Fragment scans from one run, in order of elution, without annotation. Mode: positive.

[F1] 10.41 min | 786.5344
122.0930 , 11; 123.0871 , 24; 123.9735 , 13; 124.0830 , 100; 125.0817 , 20; 126.1083 , 14; 127.0836 , 16; 172.9820 , 20
204.9827 , 11; 257.9237 , 12; 403.1432 , 14; 495.2659 , 22; 496.2769 , 20; 551.3302 , 41; 552.3311 , 12; 561.0419 , 11
563.4535 , 10; 606.8773 , 10; 607.3954 , 18; 608.3917 , 24; 663.4632 , 20; 786.5347 , 18

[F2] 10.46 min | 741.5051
204.9785 , 8; 292.1007 , 12; 306.1081 , 9; 308.9932 , 13; 335.8623 , 14; 337.1143 , 11; 380.0052 , 14; 421.1433 , 8
463.2400 , 7; 523.1129 , 8; 545.4162 , 12; 583.0509 , 8; 599.4882 , 7; 610.4285 , 10; 621.0190 , 9; 662.9952 , 12
681.2377 , 10; 684.5537 , 12; 685.4854 , 10; 738.7551 , 10; 739.5062 , 11; 741.5142 , 100

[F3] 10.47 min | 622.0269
289.9531 , 29; 350.0335 , 19; 351.9166 , 23; 353.9400 , 18; 393.9248 , 26; 414.0435 , 20; 415.9344 , 24; 455.9400 , 25
456.0267 , 33; 475.9689 , 26; 476.0469 , 22; 477.9716 , 48; 478.0335 , 27; 478.0793 , 20; 539.9829 , 100; 540.0412 , 31
540.0848 , 67; 540.1196 , 55; 540.9702 , 25; 557.9797 , 23; 558.0214 , 33; 558.1373 , 20

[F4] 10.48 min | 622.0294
226.9762 , 14; 289.9462 , 9; 291.9419 , 12; 292.9223 , 10; 329.9641 , 14; 331.9505 , 20; 351.9635 , 11; 371.9595 , 14
393.9714 , 32; 394.9858 , 11; 413.9781 , 13; 415.9743 , 20; 455.9899 , 26; 457.9843 , 12; 475.9903 , 25; 477.9873 , 41
502.2495 , 9; 540.0098 , 100; 540.9973 , 11; 558.0159 , 28; 560.5385 , 12; 619.3895 , 19

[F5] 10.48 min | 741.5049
117.0891 , 100; 140.9761 , 52; 167.1047 , 52; 198.9678 , 59; 263.1346 , 43; 301.9973 , 57; 315.1817 , 47; 336.2806 , 44
381.0043 , 68; 479.0750 , 61; 503.0134 , 49; 519.2167 , 47; 576.9478 , 44; 582.3610 , 43; 593.5598 , 74; 667.3567 , 61
692.5125 , 72; 701.4861 , 42; 737.5250 , 44; 737.5871 , 46; 739.3944 , 65; 739.4450 , 53

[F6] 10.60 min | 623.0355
224.9823 , 8; 227.9212 , 9; 249.0064 , 11; 289.9149 , 7; 329.9585 , 12; 331.9567 , 14; 351.9541 , 8; 393.9791 , 31
413.9710 , 8; 455.9681 , 8; 456.0116 , 8; 457.9883 , 8; 475.9924 , 25; 476.0333 , 7; 477.9950 , 37; 478.0648 , 8
519.9988 , 15; 540.0072 , 100; 541.0044 , 14; 558.0240 , 29; 559.0521 , 20; 623.0286 , 79

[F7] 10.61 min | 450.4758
98.0631 , 7; 103.0955 , 8; 139.1093 , 7; 146.9976 , 6; 162.9954 , 6; 178.0957 , 8; 194.9715 , 7; 216.9272 , 6
243.9001 , 9; 254.8449 , 8; 274.8127 , 7; 284.1932 , 11; 297.1736 , 9; 315.1755 , 8; 366.3394 , 7; 368.2998 , 14
368.3802 , 100; 368.4491 , 14; 369.3932 , 33; 371.4103 , 7; 448.2911 , 6; 450.4770 , 25

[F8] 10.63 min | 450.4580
109.0477 , 13; 117.9670 , 13; 172.9437 , 10; 184.1770 , 11; 242.2498 , 9; 293.1338 , 7; 315.1749 , 8; 328.1983 , 9
342.8547 , 6; 350.3778 , 10; 360.0188 , 7; 360.2983 , 11; 366.6815 , 6; 367.0473 , 7; 367.7639 , 4; 368.3654 , 69
368.4030 , 100; 369.3726 , 21; 369.4192 , 29; 372.7268 , 6; 409.4184 , 8; 433.3009 , 9

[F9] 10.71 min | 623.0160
105.9803 , 24; 289.9577 , 33; 291.9557 , 22; 331.9342 , 50; 349.9666 , 30; 393.9254 , 23; 393.9960 , 30; 413.9312 , 29
413.9696 , 39; 415.9235 , 27; 415.9703 , 35; 455.9485 , 28; 456.0037 , 55; 477.9971 , 37; 478.9501 , 30; 539.9263 , 73
539.9579 , 67; 540.0242 , 100; 557.9117 , 24; 557.9811 , 27; 558.0312 , 52; 559.0049 , 22

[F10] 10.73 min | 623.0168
212.8830 , 16; 228.9510 , 15; 334.9182 , 15; 347.0339 , 14; 353.8893 , 14; 372.0025 , 14; 393.9139 , 21; 393.9699 , 31
413.9573 , 17; 414.9006 , 17; 415.9701 , 19; 435.9250 , 15; 455.9424 , 24; 456.0220 , 15; 475.8803 , 16; 475.9631 , 38
477.8876 , 24; 477.9734 , 46; 540.0103 , 94; 542.9775 , 16; 558.0021 , 41; 623.0222 , 100

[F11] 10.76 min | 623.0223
142.0765 , 12; 289.9362 , 11; 331.9282 , 12; 334.9358 , 12; 349.9602 , 11; 351.9506 , 14; 353.9164 , 11; 393.9504 , 37
413.9561 , 27; 415.9640 , 14; 455.9665 , 16; 455.9793 , 18; 457.9536 , 14; 475.9912 , 33; 477.9814 , 30; 478.9768 , 21
495.9856 , 15; 539.9127 , 13; 539.9930 , 100; 541.0097 , 16; 621.3500 , 13; 623.0140 , 83

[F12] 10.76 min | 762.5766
158.9779 , 58; 276.1945 , 46; 288.1379 , 52; 307.1403 , 58; 323.1830 , 59; 362.9203 , 47; 373.1030 , 49; 382.2510 , 50
418.2562 , 65; 427.2312 , 54; 464.2739 , 70; 494.3120 , 64; 505.1422 , 51; 532.4160 , 55; 538.3236 , 61; 538.3545 , 75
603.5375 , 50; 605.5103 , 55; 606.4972 , 57; 650.4742 , 100; 651.4628 , 89; 695.5120 , 48

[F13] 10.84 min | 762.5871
192.9811 , 14; 268.1496 , 12; 289.1259 , 15; 308.1483 , 14; 362.2039 , 12; 380.1853 , 13; 408.1940 , 14; 419.2608 , 14
444.9461 , 12; 448.0018 , 11; 464.9920 , 11; 475.3556 , 11; 492.3602 , 14; 538.3240 , 12; 606.4753 , 11; 623.1265 , 11
650.4580 , 38; 651.4661 , 16; 651.5536 , 11; 652.4941 , 16; 700.0866 , 10; 762.5851 , 100

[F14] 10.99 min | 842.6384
192.0566 , 30; 276.9233 , 35; 387.2678 , 35; 469.9821 , 37; 470.9442 , 44; 474.7202 , 33; 479.3252 , 24; 540.9873 , 29
556.8886 , 36; 565.2215 , 31; 618.3771 , 25; 663.0325 , 31; 728.4721 , 35; 728.5352 , 30; 730.5206 , 30; 730.5731 , 43
732.5446 , 27; 770.9948 , 24; 781.1754 , 21; 829.9150 , 36; 839.9901 , 24; 840.6213 , 100

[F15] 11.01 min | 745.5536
174.9971 , 38; 180.1020 , 34; 184.9015 , 38; 194.9920 , 46; 216.9444 , 40; 281.9850 , 40; 306.8907 , 40; 328.0883 , 37
329.0705 , 34; 399.9749 , 27; 411.3156 , 41; 462.7534 , 27; 521.2899 , 27; 521.3466 , 33; 527.0981 , 29; 633.4064 , 86
633.4576 , 100; 634.4111 , 77; 635.4135 , 54; 636.5127 , 47; 743.5499 , 68; 743.7387 , 35

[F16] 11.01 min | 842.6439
109.0995 , 8; 156.9903 , 5; 184.0728 , 7; 215.0646 , 6; 222.9834 , 6; 281.1096 , 6; 341.0255 , 5; 353.0871 , 5
406.2654 , 8; 432.0297 , 6; 436.9398 , 7; 477.3579 , 8; 551.9534 , 6; 616.3893 , 5; 638.5789 , 7; 642.9136 , 5
716.7893 , 6; 725.4476 , 7; 730.5227 , 6; 731.5396 , 7; 840.6287 , 16; 842.6465 , 100

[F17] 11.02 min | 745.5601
238.9073 , 6; 391.1548 , 6; 399.0127 , 5; 426.0056 , 5; 449.0304 , 5; 476.1203 , 5; 501.1923 , 6; 503.2783 , 4
521.3014 , 14; 528.9987 , 5; 559.0095 , 5; 590.4303 , 5; 610.0533 , 7; 633.3693 , 17; 633.4387 , 40; 633.5402 , 5
634.4098 , 14; 707.1779 , 6; 741.4825 , 7; 743.4493 , 7; 743.5800 , 6; 745.5704 , 100

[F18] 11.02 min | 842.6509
132.9883 , 20; 172.0609 , 14; 271.1446 , 12; 308.9537 , 11; 318.9149 , 12; 340.1611 , 11; 354.9799 , 14; 417.3347 , 17
423.1454 , 11; 493.1130 , 13; 575.2860 , 11; 639.0234 , 11; 730.5161 , 17; 730.5621 , 30; 732.5020 , 12; 762.0523 , 13
773.0453 , 14; 787.0151 , 12; 840.6451 , 18; 840.6613 , 23; 840.9219 , 11; 842.6491 , 100

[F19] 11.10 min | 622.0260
125.9937 , 3; 212.9235 , 2; 227.9318 , 3; 289.9532 , 3; 290.9339 , 4; 309.9634 , 4; 311.9536 , 4; 331.9644 , 9
353.9674 , 4; 392.0592 , 3; 393.9851 , 6; 413.9878 , 6; 415.9922 , 3; 455.9958 , 8; 476.0042 , 4; 477.0413 , 3
478.0067 , 11; 539.9495 , 3; 540.0170 , 23; 541.0079 , 4; 558.0265 , 6; 622.0305 , 100

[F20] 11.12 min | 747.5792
273.1027 , 1; 299.0671 , 1; 390.9464 , 1; 409.1662 , 1; 411.2062 , 1; 449.2059 , 1; 454.2181 , 1; 473.3769 , 1
479.0185 , 2; 506.3202 , 2; 522.2991 , 1; 523.3177 , 6; 579.0344 , 1; 633.4357 , 3; 635.4375 , 20; 636.3013 , 3
636.4503 , 14; 637.4456 , 1; 731.6785 , 1; 745.5543 , 10; 746.0317 , 2; 747.5687 , 100

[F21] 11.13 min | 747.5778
106.9654 , 2; 176.9629 , 3; 195.0975 , 2; 299.9738 , 2; 309.0207 , 2; 386.1397 , 3; 435.0009 , 2; 505.3212 , 3
521.3000 , 2; 521.3318 , 2; 523.3230 , 4; 633.4219 , 3; 635.4473 , 8; 635.5395 , 3; 636.4252 , 3; 637.4617 , 3
678.9600 , 2; 681.2776 , 3; 705.0087 , 2; 707.0725 , 2; 745.5625 , 15; 747.5730 , 100

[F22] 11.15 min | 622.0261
248.9013 , 3; 248.9910 , 4; 268.9970 , 3; 330.9893 , 3; 354.0190 , 4; 373.9767 , 3; 393.9330 , 3; 395.9427 , 3
413.9940 , 5; 415.9736 , 3; 455.9670 , 6; 475.9857 , 4; 477.9915 , 8; 539.9822 , 10; 540.0208 , 15; 540.0649 , 6
540.9973 , 3; 541.0389 , 4; 558.0346 , 8; 619.3951 , 4; 620.3957 , 3; 622.0345 , 100

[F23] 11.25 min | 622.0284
106.9653 , 4; 188.0083 , 6; 269.9921 , 3; 284.1755 , 5; 289.9417 , 5; 290.9295 , 7; 291.9357 , 5; 331.9467 , 5
393.9719 , 6; 413.9757 , 6; 415.9763 , 4; 417.9984 , 3; 455.9902 , 7; 457.9872 , 4; 475.9949 , 8; 478.0020 , 14
486.1185 , 5; 539.9529 , 8; 540.0097 , 18; 557.9807 , 5; 558.0222 , 12; 622.0327 , 100

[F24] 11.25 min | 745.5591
167.0853 , 7; 189.0174 , 4; 194.9982 , 5; 354.2433 , 4; 378.2744 , 5; 384.9757 , 5; 385.0937 , 4; 385.2228 , 5
406.9638 , 4; 442.3185 , 4; 445.0975 , 4; 477.3466 , 4; 521.3259 , 7; 522.3248 , 6; 540.5600 , 4; 633.4398 , 36
634.4557 , 5; 636.4359 , 4; 677.4216 , 5; 677.9860 , 4; 743.5248 , 13; 745.5652 , 100

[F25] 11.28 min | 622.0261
291.9275 , 5; 308.9271 , 4; 331.9520 , 4; 331.9872 , 4; 332.9604 , 3; 352.0072 , 3; 393.9293 , 4; 413.9645 , 4
415.9622 , 4; 456.0267 , 4; 475.9889 , 6; 476.0350 , 4; 477.9835 , 10; 478.0668 , 3; 539.9474 , 9; 540.0082 , 15
540.0358 , 15; 540.9934 , 6; 558.0167 , 11; 558.0647 , 8; 619.4102 , 5; 622.0277 , 100

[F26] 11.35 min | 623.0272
301.0048 , 11; 305.0096 , 11; 433.9632 , 11; 456.0074 , 13; 476.0386 , 12; 477.9857 , 12; 478.0592 , 11; 479.0095 , 15
487.0289 , 12; 538.0352 , 11; 539.9510 , 23; 539.9949 , 25; 540.0660 , 15; 540.9906 , 11; 541.0211 , 15; 555.0181 , 11
556.9689 , 16; 557.9022 , 11; 557.9709 , 12; 558.0318 , 15; 621.0239 , 14; 623.0218 , 100

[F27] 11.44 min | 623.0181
117.9619 , 10; 125.9891 , 11; 245.9406 , 10; 269.9978 , 11; 287.9493 , 11; 289.9362 , 10; 292.9287 , 9; 333.9582 , 12
336.9443 , 9; 351.9583 , 11; 374.1159 , 10; 393.9650 , 10; 395.9683 , 10; 415.9741 , 15; 477.9791 , 18; 478.9807 , 12
497.0087 , 11; 514.9908 , 10; 540.0094 , 100; 558.0301 , 21; 598.2394 , 11; 620.3700 , 14

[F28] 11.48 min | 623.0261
125.9871 , 17; 132.9893 , 12; 212.9261 , 13; 269.9169 , 12; 292.9085 , 12; 331.9271 , 18; 331.9635 , 14; 373.9544 , 13
395.9908 , 19; 413.9648 , 17; 455.9838 , 29; 475.0234 , 13; 475.9955 , 13; 477.9306 , 12; 477.9834 , 24; 478.9803 , 13
540.0091 , 92; 540.0606 , 24; 541.0023 , 29; 558.0298 , 36; 620.3605 , 15; 623.0297 , 100

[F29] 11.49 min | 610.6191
122.0645 , 18; 190.0492 , 15; 217.1027 , 13; 270.9587 , 12; 281.2930 , 14; 282.2773 , 100; 283.2997 , 13; 299.3040 , 69
300.3057 , 32; 309.3235 , 25; 310.2959 , 25; 310.3159 , 40; 310.3683 , 11; 311.3095 , 16; 322.0291 , 11; 327.3410 , 22
345.0029 , 10; 513.0522 , 14; 517.0853 , 11; 565.5788 , 21; 607.3956 , 11; 608.7658 , 11

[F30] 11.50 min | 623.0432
148.9863 , 9; 270.9815 , 9; 310.9547 , 8; 311.9503 , 9; 321.1348 , 9; 331.9492 , 15; 351.9526 , 15; 354.9417 , 17
373.9789 , 9; 393.9731 , 16; 411.9638 , 9; 413.9777 , 12; 415.9719 , 16; 455.9843 , 16; 457.9635 , 9; 475.9962 , 9
477.9855 , 36; 520.0021 , 15; 540.0037 , 100; 541.0154 , 12; 558.0202 , 20; 576.2563 , 10

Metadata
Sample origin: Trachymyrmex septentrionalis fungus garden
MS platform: maXis
Study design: Fungus garden extracts from Trachymyrmex septentrionalis ant colonies were profiled by LC-MS/MS to test an ion identity networking workflow. The design is observational across colonies, with methanol blanks and a standard mix.
Latitude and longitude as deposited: 34.92 N, 79.35 W
Extract: dichloromethane-methanol 2:1
Method: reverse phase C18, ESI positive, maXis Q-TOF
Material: fungus garden
Dataset: IIN - Fungus-growing T. septentrionalis Gardens Extracts LC-MS/MS
Repository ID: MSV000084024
